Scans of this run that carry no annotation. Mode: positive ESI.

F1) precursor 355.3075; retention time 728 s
353.168 30
353.094 28
311.284 39
309.155 33
265.135 29
224.131 28
211.148 29
210.078 28
197.097 26
191.131 27
176.086 31
175.082 100
171.024 30
153.095 42
149.052 28
147.090 29
147.038 31
113.052 29

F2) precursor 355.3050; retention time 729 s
353.183 15
311.196 16
309.303 17
308.140 17
291.132 22
269.209 15
230.132 17
219.100 17
217.074 15
210.078 15
196.055 18
194.090 16
191.036 17
180.070 18
175.084 100
158.083 23
135.090 30
123.046 21

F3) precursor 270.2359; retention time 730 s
230.141 7
227.161 6
226.146 24
225.161 100
224.135 8
210.104 5
207.149 32
189.148 6
185.109 6
169.089 12
168.101 39
167.114 10
160.115 6
155.098 6
150.091 14
140.104 38
139.031 5
98.058 10

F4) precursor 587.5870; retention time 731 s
585.394 80
584.402 100
583.901 60
558.021 78
455.996 51
404.223 49
371.151 62
342.026 50
317.997 59
315.051 63
311.152 59
303.084 49
284.936 53
241.146 83
228.031 55
223.030 86
210.196 56
207.136 50

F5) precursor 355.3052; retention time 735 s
309.150 54
294.177 18
291.138 28
281.212 17
235.113 15
231.147 23
221.156 29
209.072 16
189.104 18
184.090 23
175.088 100
173.105 24
159.091 33
148.143 17
147.089 19
139.079 14
117.071 22
105.069 15

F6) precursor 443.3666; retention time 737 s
441.324 92
425.267 100
395.349 47
380.226 59
340.166 54
335.153 54
298.156 47
266.143 54
239.092 63
236.147 58
226.993 56
203.106 64
200.133 50
193.086 51
153.978 72
135.114 52
124.071 49
97.067 49

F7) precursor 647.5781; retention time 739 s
645.528 22
645.435 14
631.503 14
630.520 13
629.545 20
587.553 26
533.451 37
473.170 13
405.304 23
391.296 29
375.126 14
227.077 15
209.083 22
181.091 12
174.966 16
138.073 12
137.069 100
120.083 12

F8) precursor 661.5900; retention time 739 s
648.505 20
647.549 20
644.508 29
643.534 23
617.305 23
551.344 26
406.341 20
405.309 27
395.257 23
387.301 20
283.021 20
279.160 22
271.953 21
253.217 20
197.080 20
165.095 19
137.068 100
99.122 30

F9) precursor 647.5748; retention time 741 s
645.458 34
630.499 32
629.527 41
603.412 24
587.555 38
463.150 23
405.302 27
395.260 23
321.147 27
311.282 24
283.244 26
211.078 46
209.078 30
195.100 23
176.985 26
137.068 100
117.093 24
99.047 26

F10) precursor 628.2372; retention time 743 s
626.553 19
625.543 19
383.326 14
373.082 17
371.102 14
366.313 11
365.318 19
359.031 21
357.068 13
356.071 34
355.072 100
301.061 14
300.062 12
299.062 38
285.010 45
225.045 33
223.064 45
115.086 39

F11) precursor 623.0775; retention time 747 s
558.009 31
541.008 14
540.005 100
477.985 40
475.990 24
455.988 19
415.973 10
413.980 17
401.346 9
395.968 10
393.972 30
383.327 13
369.313 9
366.295 11
365.315 15
331.951 15
289.939 11
115.087 28

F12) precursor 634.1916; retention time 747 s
631.441 36
363.037 27
358.064 53
357.069 100
356.066 59
355.070 45
303.022 26
302.054 36
301.056 35
300.063 32
299.055 29
286.011 47
228.043 25
227.042 61
226.051 28
225.058 45
224.064 53
223.060 31

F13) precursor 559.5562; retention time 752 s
557.428 100
557.336 58
526.206 48
523.233 41
522.248 51
522.189 69
503.298 46
485.270 40
479.245 44
457.038 48
430.097 44
339.055 46
332.121 65
299.925 44
286.045 45
230.121 46
219.142 49
153.870 49

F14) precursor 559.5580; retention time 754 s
557.406 88
526.203 79
457.216 50
431.352 60
397.321 66
331.220 49
307.147 50
305.062 51
263.136 100
254.109 53
234.193 55
231.200 49
229.035 48
204.094 49
195.137 48
132.983 58
125.095 48
123.112 52

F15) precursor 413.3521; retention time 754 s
411.241 42
411.178 45
368.244 48
366.152 44
323.197 100
316.101 46
312.173 40
293.098 43
270.126 51
260.136 56
224.128 44
223.088 40
198.996 41
197.088 50
192.099 48
188.049 48
178.955 56
118.089 49

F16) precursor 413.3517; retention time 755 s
371.209 48
369.201 55
336.234 50
320.284 42
309.138 39
300.202 39
276.166 50
230.132 42
225.073 42
223.078 39
220.078 44
208.038 40
187.187 47
155.052 100
151.088 53
128.072 38
112.075 59
103.014 59

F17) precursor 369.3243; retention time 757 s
367.281 61
367.147 61
324.181 61
323.156 95
307.178 65
306.202 57
298.161 69
294.057 61
283.271 63
277.185 59
277.146 62
269.159 58
237.108 60
234.091 66
207.142 82
179.071 100
174.060 56
168.112 68

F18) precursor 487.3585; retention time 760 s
485.351 57
485.249 22
445.351 23
444.204 25
429.315 100
397.275 27
349.235 33
329.072 23
315.135 30
235.034 22
204.087 21
175.087 23
167.130 26
161.130 22
159.100 25
156.090 22
133.993 23
101.050 22

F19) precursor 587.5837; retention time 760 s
585.538 69
552.188 72
546.986 66
458.203 100
453.239 74
427.171 79
399.155 71
349.138 99
331.210 73
282.957 94
281.173 70
233.161 65
228.138 65
211.077 68
210.052 78
198.944 65
194.090 82
123.111 65

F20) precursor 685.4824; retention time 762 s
683.558 93
682.272 71
608.390 91
593.302 67
569.210 61
514.335 69
503.336 59
497.399 62
373.186 59
360.014 59
355.073 88
295.204 59
277.164 100
255.231 58
219.027 76
171.112 69
157.119 60
133.087 97

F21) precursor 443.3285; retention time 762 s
441.322 53
440.414 45
398.217 43
396.248 50
385.284 100
373.220 46
359.024 41
349.262 53
322.142 49
312.180 88
307.154 42
285.224 44
271.095 43
268.072 43
266.180 49
236.111 42
199.132 44
107.075 52

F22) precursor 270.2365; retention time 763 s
226.153 19
225.161 100
224.129 7
208.134 5
207.148 27
179.145 5
179.121 6
169.090 10
168.102 35
167.116 14
155.081 4
140.108 25
136.087 5
126.092 11
122.104 5
112.078 6
98.072 5
97.104 5

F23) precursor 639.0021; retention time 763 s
637.326 29
621.551 25
491.022 21
389.251 32
383.326 100
366.298 38
365.313 86
351.307 30
320.113 25
319.321 24
292.227 21
262.205 21
255.153 25
176.136 26
175.132 55
159.075 25
117.092 67
115.086 84

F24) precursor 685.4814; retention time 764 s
683.545 56
683.451 70
682.281 62
665.479 58
559.525 65
553.329 66
496.255 66
496.131 57
495.265 56
387.331 62
355.067 59
293.104 61
253.097 62
223.065 72
209.084 61
195.118 57
140.108 86
123.043 100

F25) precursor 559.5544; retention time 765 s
557.426 90
543.422 64
524.204 79
319.283 58
253.958 84
229.048 70
226.990 77
226.107 58
223.062 73
221.140 77
197.081 66
195.065 66
182.084 57
167.054 73
165.057 63
152.874 100
123.042 58
100.073 58

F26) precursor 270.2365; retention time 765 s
227.147 9
226.213 3
226.147 25
225.161 100
225.129 5
208.156 6
207.150 11
200.079 4
179.119 6
169.091 9
168.103 20
167.121 15
140.106 5
139.093 4
138.092 4
123.105 6
119.082 4
98.059 12

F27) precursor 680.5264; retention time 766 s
678.554 7
678.427 7
677.438 9
665.460 11
664.459 19
663.452 57
608.397 31
607.392 100
553.340 9
552.328 28
551.328 93
497.262 9
496.269 26
495.267 88
440.206 10
439.205 23
388.034 7
383.341 6

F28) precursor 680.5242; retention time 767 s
678.441 9
677.434 9
665.446 5
664.458 24
663.458 40
635.260 6
609.402 4
608.395 35
607.392 63
553.328 16
552.330 24
551.328 98
497.283 6
496.264 30
495.266 100
439.208 18
409.223 5
312.073 4

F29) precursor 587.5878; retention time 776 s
585.528 48
548.178 74
540.411 47
531.381 100
527.204 51
323.138 70
283.117 63
257.097 50
251.030 49
239.095 51
209.002 55
185.084 54
181.083 50
160.119 48
155.148 68
115.077 46
112.075 47
98.066 56

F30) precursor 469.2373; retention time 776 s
467.217 92
466.288 85
435.154 93
429.337 83
411.218 88
401.219 86
325.120 100
315.211 96
283.113 81
282.198 82
249.083 92
203.181 92
200.113 93
195.143 95
177.084 99
155.013 87
133.090 96
115.076 95

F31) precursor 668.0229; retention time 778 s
622.027 60
591.314 41
537.395 45
509.405 41
461.146 42
331.211 53
327.192 70
313.196 74
311.301 41
311.141 39
291.227 66
281.106 39
251.033 37
233.172 85
225.064 48
210.025 39
186.125 38
117.092 100

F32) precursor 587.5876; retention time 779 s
584.276 45
548.185 100
531.385 43
525.180 57
469.211 54
457.321 53
456.269 45
407.189 48
365.174 53
327.151 48
311.098 48
237.071 50
219.121 47
182.069 47
166.056 47
134.044 51
132.991 42
96.923 43

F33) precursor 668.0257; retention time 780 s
641.375 23
549.182 23
539.254 25
487.339 28
447.301 29
429.307 23
389.245 23
341.223 24
327.197 31
291.222 69
273.184 31
244.163 27
233.177 53
186.127 22
175.132 100
167.108 22
142.947 22
117.092 44

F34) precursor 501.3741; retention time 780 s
499.402 24
499.248 24
443.341 100
437.212 27
435.255 25
374.201 21
334.252 21
269.142 23
254.071 36
253.098 29
237.031 25
236.091 21
227.022 33
221.133 27
161.130 21
158.150 23
103.008 21
96.923 26

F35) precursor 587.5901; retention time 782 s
584.278 94
511.244 58
375.027 61
335.191 62
327.121 65
313.026 66
305.262 88
263.143 59
256.201 62
229.064 81
227.093 64
226.990 59
200.007 58
197.079 73
179.067 69
151.073 68
134.103 67
99.048 100

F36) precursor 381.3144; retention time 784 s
338.344 14
337.231 36
336.228 83
322.218 21
306.229 13
292.173 18
291.171 100
279.175 18
235.117 18
234.111 51
225.158 28
207.082 15
206.118 26
180.099 17
135.079 16
126.094 20
112.080 18
98.066 13

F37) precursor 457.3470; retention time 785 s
454.439 19
413.148 21
399.305 100
398.275 43
383.266 20
358.185 23
305.152 19
289.171 23
279.221 18
267.119 20
260.105 21
259.118 18
255.094 24
186.105 19
165.082 19
165.056 22
114.055 18
99.049 26

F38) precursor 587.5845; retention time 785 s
585.520 94
585.446 100
550.189 54
526.207 53
345.231 62
323.116 52
311.035 51
302.021 81
294.226 54
288.092 57
276.133 57
272.019 51
262.928 53
257.954 51
237.105 53
227.992 53
190.108 51
183.099 57

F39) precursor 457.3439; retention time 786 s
441.121 54
399.308 83
398.272 100
397.043 79
383.089 55
352.131 49
328.071 51
323.059 52
313.059 65
285.155 67
263.116 55
237.111 58
224.051 55
195.073 48
184.980 57
181.081 60
164.993 66
154.972 54

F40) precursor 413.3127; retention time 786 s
381.302 47
365.211 43
355.292 62
339.135 59
323.198 57
308.031 45
295.216 56
292.176 48
288.127 44
247.018 100
226.989 45
209.079 52
206.031 47
180.048 44
165.123 44
151.122 71
123.080 72
123.038 63

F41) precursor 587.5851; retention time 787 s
585.512 63
585.439 57
585.298 47
548.190 59
519.073 51
498.195 44
341.278 50
329.191 47
316.990 100
276.124 44
265.066 46
239.020 70
218.988 51
191.098 43
181.086 47
137.059 51
102.089 45
101.058 54

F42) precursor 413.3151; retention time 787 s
369.231 46
368.301 55
353.061 51
327.049 44
322.033 52
311.197 51
309.211 43
299.229 49
299.126 58
286.996 43
245.118 49
242.117 45
207.055 44
205.008 100
197.111 52
191.074 51
175.042 48
142.071 52

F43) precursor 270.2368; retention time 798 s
230.134 7
226.165 8
226.141 9
225.160 100
224.133 4
208.144 5
207.152 23
196.134 5
179.117 6
169.106 7
169.088 4
168.103 36
167.117 14
150.096 5
140.106 11
126.092 4
98.077 4
98.059 5

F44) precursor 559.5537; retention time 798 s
525.193 65
523.198 66
517.275 100
499.260 61
457.264 71
448.229 60
436.322 71
381.105 63
379.214 59
310.324 57
303.197 60
301.005 55
287.021 77
253.063 57
251.020 88
223.095 58
210.084 64
158.015 56

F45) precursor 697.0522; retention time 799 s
695.290 18
547.251 17
465.353 21
355.213 23
336.104 17
327.133 17
311.298 31
283.171 34
279.134 24
233.176 80
226.994 18
217.103 18
188.925 17
177.144 17
175.132 49
157.099 18
117.089 100
115.077 42

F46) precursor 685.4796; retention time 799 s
683.347 67
625.287 75
555.276 67
554.341 88
553.344 65
552.339 69
475.296 86
433.205 83
429.092 72
427.287 100
403.164 63
303.141 63
293.220 73
284.986 63
248.924 73
226.990 63
217.117 86
156.144 68

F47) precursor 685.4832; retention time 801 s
683.361 82
682.286 79
609.411 76
568.241 82
554.334 75
553.334 69
511.147 72
497.279 65
496.286 83
419.235 65
405.109 67
359.032 77
300.068 100
237.113 90
203.032 68
165.048 83
125.085 65
113.098 73

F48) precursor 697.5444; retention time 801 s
695.327 23
459.051 17
423.134 17
371.247 19
311.312 21
311.147 24
291.217 32
255.124 16
251.182 33
237.116 16
233.178 100
206.135 18
204.149 19
186.123 18
179.065 18
175.130 48
162.979 18
117.091 60

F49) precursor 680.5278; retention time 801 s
678.461 6
677.474 7
677.418 11
665.471 7
664.454 17
663.460 36
609.401 8
608.398 33
607.391 95
553.341 11
552.336 48
551.326 93
497.274 7
496.262 37
495.267 100
439.204 24
226.990 6
109.101 6

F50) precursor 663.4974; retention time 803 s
609.379 8
608.401 14
607.393 31
553.336 9
552.327 30
551.325 66
500.192 7
496.264 28
495.266 100
440.210 16
439.202 33
415.236 8
383.144 9
336.227 7
291.212 7
251.041 7
210.088 9
137.076 7

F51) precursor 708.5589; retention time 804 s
676.396 8
668.386 9
664.450 40
663.452 68
608.404 30
607.387 100
607.263 8
598.078 8
552.335 49
551.330 59
496.267 49
495.337 8
495.264 63
463.261 8
440.205 13
439.205 18
225.071 8
126.129 8

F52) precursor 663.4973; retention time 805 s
661.569 7
661.430 7
609.392 9
608.402 6
607.392 19
552.330 23
551.335 55
497.275 6
496.273 19
495.268 100
440.204 5
439.205 23
383.138 7
349.154 5
277.110 5
239.084 5
173.094 7
137.066 8

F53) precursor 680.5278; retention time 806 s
665.457 4
664.456 22
663.457 36
609.399 10
608.400 26
607.390 80
556.447 3
553.342 8
552.332 32
551.327 100
497.273 7
496.268 32
495.266 100
440.211 14
439.206 23
383.141 5
363.181 3
226.992 3

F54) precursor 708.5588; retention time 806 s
665.460 10
664.456 38
663.456 63
609.402 20
608.387 27
607.385 100
553.312 9
552.337 23
551.327 82
496.257 16
495.264 80
441.119 8
439.205 8
269.142 8
239.177 9
213.009 7
155.104 8
143.021 9

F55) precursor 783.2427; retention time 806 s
781.185 100
373.107 10
361.032 12
360.029 21
358.072 13
357.068 21
356.071 13
355.070 14
302.058 9
301.058 12
300.065 11
299.058 16
287.996 6
286.010 7
225.042 9
223.065 8
169.052 11
124.089 13

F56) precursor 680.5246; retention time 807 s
664.452 10
663.451 30
609.422 2
608.395 29
607.397 58
553.341 4
552.335 27
551.327 86
497.275 9
496.266 26
495.367 2
495.267 100
440.205 6
439.208 20
383.138 5
363.180 3
227.002 2

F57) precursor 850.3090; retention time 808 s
446.124 14
445.122 17
429.094 27
373.089 23
372.102 21
371.104 50
360.030 16
359.028 32
357.067 30
356.069 47
355.067 100
303.018 13
299.057 52
285.014 45
281.049 19
225.042 14
223.066 25
167.069 12

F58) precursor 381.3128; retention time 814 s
379.222 21
337.231 17
336.225 97
295.202 14
291.172 100
279.171 47
273.161 14
263.146 20
236.123 16
234.115 61
226.164 20
225.157 42
209.087 19
206.116 22
178.124 16
178.083 32
126.090 15
112.074 19

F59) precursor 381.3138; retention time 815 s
345.223 10
345.180 11
337.233 12
336.232 100
322.206 16
292.178 21
291.171 85
279.175 31
263.116 10
236.130 12
235.145 9
234.109 24
225.161 22
206.116 10
180.100 14
179.130 11
126.096 18
112.083 13

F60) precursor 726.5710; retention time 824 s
725.047 39
685.442 74
670.546 36
487.313 48
372.238 35
371.246 35
331.179 34
326.026 63
321.135 35
313.203 37
241.232 40
231.104 36
186.122 36
175.131 44
147.004 40
123.047 40
117.093 100
99.079 35

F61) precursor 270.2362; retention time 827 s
230.141 7
227.151 11
226.146 28
225.160 100
224.127 9
207.150 20
199.125 5
196.175 4
182.111 5
169.087 7
169.048 4
168.103 32
168.077 4
167.120 19
140.105 10
126.092 12
98.060 8
97.067 4

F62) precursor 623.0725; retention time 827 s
621.419 16
579.266 12
541.017 24
540.003 100
511.192 12
477.988 34
475.991 30
415.970 19
391.234 12
366.292 21
354.963 12
310.322 12
291.913 13
290.947 22
254.929 15
250.021 13
233.036 14
125.995 12

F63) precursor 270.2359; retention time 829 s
230.144 4
227.156 7
226.162 30
226.142 28
225.159 100
207.151 26
182.118 6
174.118 4
169.084 9
168.102 48
167.119 24
147.106 4
141.108 5
140.106 23
139.110 5
126.085 10
122.096 8
98.059 14

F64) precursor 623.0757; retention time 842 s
621.433 15
558.021 27
541.010 28
540.005 100
477.991 25
475.992 18
457.970 14
415.976 24
413.977 16
393.964 18
351.953 11
317.203 23
234.011 14
226.955 25
216.921 37
158.963 14
146.997 12
115.089 12

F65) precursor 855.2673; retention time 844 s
852.558 21
851.524 20
431.081 24
371.098 29
360.026 27
359.041 30
357.064 33
356.067 63
355.071 100
301.069 22
299.063 61
283.040 21
251.031 37
226.947 40
226.043 21
225.066 20
200.952 26
132.990 22

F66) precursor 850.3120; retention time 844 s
429.092 19
373.104 9
371.104 20
359.029 24
357.069 20
356.066 18
355.071 100
317.210 9
303.020 8
301.056 12
300.068 8
299.057 21
297.082 12
285.012 10
270.973 10
251.035 10
226.948 11
223.065 25

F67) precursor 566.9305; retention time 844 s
476.370 12
362.931 10
318.210 9
317.203 10
294.937 8
282.266 7
265.201 7
253.201 7
249.167 9
226.952 100
197.135 11
187.147 7
185.132 11
175.145 10
159.117 8
158.966 32
145.101 12
135.119 7

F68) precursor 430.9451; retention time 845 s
396.013 6
387.193 7
370.068 7
358.153 6
341.196 6
300.017 8
294.037 8
261.134 6
245.073 7
234.039 8
226.992 21
226.952 42
162.043 6
158.963 100
149.014 7
148.115 7
137.067 7
120.906 6

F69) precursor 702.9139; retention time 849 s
430.909 5
362.927 19
294.943 4
227.952 4
226.951 100
226.895 2
216.923 3
158.964 19

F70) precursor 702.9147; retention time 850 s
430.917 6
362.926 15
294.941 5
227.952 4
226.951 100
158.963 21

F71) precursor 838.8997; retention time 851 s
634.872 3
566.879 4
498.890 7
430.914 41
362.927 44
294.936 12
227.953 4
226.952 100
158.962 10

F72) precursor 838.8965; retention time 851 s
702.867 2
634.873 4
566.887 7
498.901 7
431.918 4
430.913 39
363.933 5
362.926 44
294.940 13
227.953 4
226.953 100
158.965 9

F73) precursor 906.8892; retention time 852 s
770.844 4
702.866 3
634.868 4
566.886 10
498.901 14
431.916 3
430.914 52
363.927 3
362.926 59
295.950 2
294.938 12
228.950 2
227.955 3
226.952 100
158.965 9

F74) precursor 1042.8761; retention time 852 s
906.824 4
838.829 5
770.851 11
703.882 5
702.868 23
634.880 32
566.889 39
500.904 3
499.907 4
498.902 37
431.914 4
430.914 91
363.936 5
362.926 67
294.937 13
227.952 4
226.952 100
158.964 11

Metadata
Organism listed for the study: Colostethus panamansis
Mass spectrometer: maXis
Study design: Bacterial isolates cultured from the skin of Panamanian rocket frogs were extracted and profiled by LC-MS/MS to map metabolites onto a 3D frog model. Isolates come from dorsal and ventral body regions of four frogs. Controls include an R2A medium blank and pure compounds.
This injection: setting: ventral skin; extract: ethyl acetate; medium: R2A broth
Dataset: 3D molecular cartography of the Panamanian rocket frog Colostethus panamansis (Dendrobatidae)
